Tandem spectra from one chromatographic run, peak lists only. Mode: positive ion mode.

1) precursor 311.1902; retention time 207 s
70.0596(89)
86.0920(452)
110.0675(1000)
111.0690(60)
120.0776(106)
136.0834(50)
138.0629(52)
157.1313(260)
162.1007(155)
166.0590(278)
181.1073(196)
207.1229(212)
209.1027(218)
235.1182(518)
236.1233(47)
287.1519(166)
304.1770(77)
306.1566(49)

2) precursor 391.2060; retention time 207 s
70.0599(92)
84.0757(289)
86.0922(180)
104.0493(212)
110.0680(101)
120.0759(153)
124.0836(373)
127.0835(1000)
129.0993(421)
132.0995(157)
136.0735(200)
143.1156(297)
175.0887(538)
189.1225(172)
203.0850(148)
229.1546(86)
235.1193(77)
281.1242(96)

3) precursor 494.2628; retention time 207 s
70.0611(190)
84.0758(193)
86.0921(1000)
110.0687(372)
120.0773(500)
129.0991(640)
136.0739(555)
143.0794(207)
166.0845(397)
171.0762(217)
183.1128(391)
188.1030(299)
216.0973(206)
228.1345(395)
240.1372(220)
267.1333(246)
268.1384(204)
318.1456(177)

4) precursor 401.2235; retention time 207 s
70.0597(476)
72.0761(293)
74.0546(231)
84.0402(257)
84.0765(266)
86.0917(1000)
102.0502(283)
110.0677(621)
120.0771(669)
129.1002(509)
132.0996(258)
136.0720(295)
159.0874(212)
173.1266(366)
201.1228(227)
215.1345(228)
272.1611(214)
358.1861(511)

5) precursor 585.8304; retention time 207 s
70.0607(218)
84.0764(485)
86.0932(255)
110.0668(284)
120.0767(148)
124.0834(447)
129.0988(1000)
136.0722(338)
173.1285(142)
200.1379(172)
228.1343(206)
229.1173(136)
247.1430(159)
281.1256(142)
317.1905(139)
322.1877(186)
491.2655(153)
548.2796(313)

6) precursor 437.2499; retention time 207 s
70.0592(160)
72.0746(100)
84.0754(163)
86.0913(243)
104.0495(97)
110.0685(434)
120.0776(1000)
121.0821(85)
129.1003(331)
136.0740(216)
145.0944(132)
166.0584(109)
173.0904(106)
207.1194(93)
209.1026(103)
221.1266(111)
235.1181(274)
265.1544(112)

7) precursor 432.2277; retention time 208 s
70.0601(204)
84.0761(176)
86.0922(1000)
110.0664(268)
120.0765(304)
129.0996(458)
132.1001(167)
157.1315(511)
171.1099(236)
173.1279(159)
183.1118(232)
185.1248(167)
187.1448(178)
215.1374(610)
216.1429(177)
229.1174(383)
243.1348(180)
272.1769(173)

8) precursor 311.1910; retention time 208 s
70.0600(82)
72.0759(48)
84.0765(53)
86.0918(619)
110.0677(1000)
111.0695(59)
129.0993(150)
136.0771(80)
138.0629(67)
157.1319(219)
162.1000(168)
166.0589(281)
181.1071(189)
207.1228(178)
209.1016(232)
227.1127(49)
235.1188(469)
236.1218(58)

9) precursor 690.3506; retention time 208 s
70.0598(113)
150.0570(117)
157.0951(166)
157.1317(207)
167.0800(128)
185.0916(236)
185.1272(376)
189.0854(157)
233.0948(146)
251.1061(391)
256.1652(128)
268.1297(263)
286.1399(175)
338.1388(132)
399.1716(101)
435.1919(1000)
436.1955(223)
506.2293(196)

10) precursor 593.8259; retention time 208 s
84.0391(379)
84.0763(660)
86.0925(462)
101.0673(372)
102.0510(463)
118.0827(287)
129.1002(777)
183.1108(603)
212.1036(229)
229.1189(1000)
230.1155(303)
241.0832(310)
242.1496(316)
342.2518(229)
370.2467(311)
406.7366(362)
455.3348(286)
483.3291(271)

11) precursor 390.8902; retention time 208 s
72.0759(197)
84.0763(771)
86.0911(273)
104.0487(246)
120.0638(293)
120.0769(332)
124.0838(866)
127.0835(885)
129.0992(1000)
136.0731(436)
143.1142(234)
175.0884(529)
183.1488(200)
189.1230(196)
209.1005(213)
229.1540(246)
246.1343(193)
281.1247(252)

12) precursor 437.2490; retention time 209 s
70.0596(81)
84.0764(124)
86.0921(246)
101.0675(82)
110.0673(273)
120.0774(1000)
121.0808(111)
129.0996(403)
132.0981(79)
136.0738(160)
145.0940(149)
155.0796(140)
159.0883(86)
166.0589(94)
173.0898(88)
221.1283(170)
235.1167(112)
265.1541(165)

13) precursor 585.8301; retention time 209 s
70.0602(138)
84.0764(454)
86.0926(237)
110.0681(109)
120.0762(106)
124.0828(378)
129.0996(1000)
136.0734(297)
200.1372(153)
201.1213(119)
209.1025(132)
228.1343(161)
247.1434(102)
281.1216(134)
322.1864(99)
343.1621(114)
548.2863(238)
549.2857(110)

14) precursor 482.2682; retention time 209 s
70.0602(326)
72.0754(198)
86.0917(1000)
102.0519(200)
110.0673(713)
120.0770(757)
129.0997(609)
136.0732(609)
178.1329(219)
199.1815(219)
201.1236(195)
203.1017(396)
213.0862(190)
215.1370(193)
223.1557(563)
231.0944(207)
251.1486(194)
378.6939(225)

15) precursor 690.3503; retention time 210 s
70.0596(188)
150.0555(143)
157.0950(199)
157.1317(310)
167.0797(158)
169.0957(136)
185.0909(320)
185.1272(466)
189.0848(197)
233.0951(143)
251.1059(407)
256.1650(123)
268.1286(340)
286.1409(198)
338.1400(142)
435.1920(1000)
436.1956(209)
506.2301(201)

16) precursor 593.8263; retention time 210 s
84.0399(707)
84.0761(1000)
86.0910(752)
101.0655(540)
102.0505(548)
118.0829(571)
120.0779(284)
129.0987(870)
136.0729(397)
171.1106(280)
183.1114(673)
197.1647(361)
229.1187(1000)
230.1160(414)
242.1481(366)
370.2449(326)
406.7384(297)
455.3380(361)

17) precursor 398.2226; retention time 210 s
86.0917(699)
110.0675(1000)
111.0710(91)
120.0772(94)
129.0986(93)
167.0907(177)
178.1323(128)
185.1631(76)
195.0873(134)
199.1792(128)
223.1557(103)
224.1135(213)
234.0993(143)
251.1502(94)
252.1089(520)
253.1144(73)
337.1982(325)
365.1945(188)

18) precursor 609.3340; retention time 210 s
70.0600(226)
84.0407(188)
84.0772(253)
86.0923(1000)
110.0671(326)
120.0779(364)
129.0989(723)
136.0730(298)
183.1489(223)
199.1810(311)
211.1397(158)
215.1375(347)
227.1776(204)
231.0965(242)
240.1378(150)
243.1373(163)
320.1341(190)
325.1912(163)

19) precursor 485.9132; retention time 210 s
70.0601(230)
84.0393(307)
84.0760(249)
86.0919(516)
102.0500(222)
110.0672(426)
120.0780(1000)
127.0844(187)
129.0992(440)
136.0734(517)
157.1326(153)
166.0847(443)
167.0896(187)
195.0851(132)
197.1270(120)
201.1242(127)
213.0870(124)
436.2653(201)

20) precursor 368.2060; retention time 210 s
70.0600(165)
84.0396(398)
84.0762(729)
86.0921(474)
102.0517(214)
110.0673(279)
120.0777(1000)
129.0986(592)
136.0741(184)
157.1306(119)
159.0894(261)
170.0578(285)
173.1264(383)
188.0675(107)
201.0865(189)
217.1189(318)
226.1181(129)
298.1569(112)

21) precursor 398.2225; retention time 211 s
72.0743(137)
84.0764(102)
86.0919(830)
110.0672(1000)
116.0658(153)
120.0778(164)
129.0991(248)
136.0734(150)
167.0915(119)
173.0891(166)
178.1332(133)
185.1640(203)
195.0879(142)
197.1270(111)
224.1134(176)
252.1100(314)
337.1995(218)
365.1941(108)

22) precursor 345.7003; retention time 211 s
70.0601(243)
72.0758(79)
84.0749(242)
86.0925(432)
110.0642(149)
112.0822(220)
115.0835(101)
120.0780(1000)
129.0986(391)
142.1171(107)
187.1425(587)
191.1180(81)
211.1558(105)
217.1172(122)
263.1410(81)
287.1479(334)
288.1570(127)
304.1758(152)

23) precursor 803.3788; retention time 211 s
185.0917(416)
217.0799(387)
224.1014(290)
242.1143(409)
245.0767(376)
311.1374(735)
327.2028(282)
329.1472(342)
337.1891(281)
371.1192(302)
389.1289(279)
415.2561(1000)
424.2203(470)
472.2774(327)
555.2039(559)
573.2180(366)
668.2869(609)
686.2982(332)

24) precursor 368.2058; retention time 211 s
70.0600(279)
84.0397(178)
84.0763(406)
86.0918(533)
102.0522(134)
110.0686(241)
120.0781(526)
128.1050(140)
129.0993(1000)
132.0787(167)
136.0736(163)
159.0901(519)
170.0582(477)
173.1270(746)
174.1297(117)
186.1241(141)
217.1181(519)
298.1526(132)

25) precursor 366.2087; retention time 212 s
70.0589(174)
72.0770(113)
84.0759(417)
86.0918(769)
102.0508(213)
120.0770(424)
128.1037(141)
129.0998(965)
132.0773(117)
159.0895(1000)
170.0577(613)
173.1271(928)
174.1292(188)
184.1070(146)
217.1181(925)
218.1218(110)
298.1564(347)
315.1808(116)

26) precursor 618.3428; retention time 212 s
86.0918(1000)
110.0668(248)
120.0772(293)
129.0989(489)
136.0723(278)
143.1155(827)
159.0894(274)
171.1104(566)
173.1262(297)
197.1277(253)
201.1215(385)
215.1394(277)
216.0983(366)
229.1196(273)
240.1353(326)
242.1491(241)
358.2080(270)
368.1902(342)

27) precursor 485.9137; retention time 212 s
70.0589(195)
84.0395(141)
84.0762(219)
86.0923(284)
102.0513(155)
104.0477(78)
110.0664(279)
120.0776(419)
127.0832(367)
129.0982(329)
136.0729(1000)
137.0762(75)
159.0874(86)
173.1256(82)
175.0882(287)
201.1247(116)
267.1161(77)
281.1496(109)

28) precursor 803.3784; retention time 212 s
155.0794(326)
167.0793(339)
185.0900(460)
217.0804(338)
224.1022(483)
242.1136(588)
245.0765(404)
280.1660(369)
298.1766(271)
311.1362(721)
329.1464(281)
337.1871(295)
371.1191(430)
415.2555(1000)
424.2219(441)
555.2062(544)
573.2167(370)
668.2893(540)

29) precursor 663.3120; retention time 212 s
86.0911(101)
136.0736(114)
145.0583(209)
155.0797(176)
175.1174(345)
198.0854(90)
202.0816(210)
233.0944(86)
268.1658(88)
273.1214(85)
285.1182(147)
361.1849(133)
368.1580(187)
386.1694(178)
531.2897(116)
611.3118(115)
628.3421(1000)
629.3474(343)

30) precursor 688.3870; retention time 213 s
86.0909(344)
157.0930(274)
171.1115(532)
173.0893(315)
185.0904(358)
187.1435(807)
199.1069(732)
215.1377(926)
252.1352(422)
263.1079(275)
268.1294(332)
270.1457(279)
286.1387(445)
339.1688(341)
357.1782(277)
387.2242(1000)
388.2281(277)
474.2548(393)

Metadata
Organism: Homo sapiens
MS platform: maXis
Clinical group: cystic fibrosis
Material: sputum
Method: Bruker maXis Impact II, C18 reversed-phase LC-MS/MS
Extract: ethyl acetate and methanol
Data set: Longitudinal CF Sputum Samples
Tags: Cystic Fibrosis
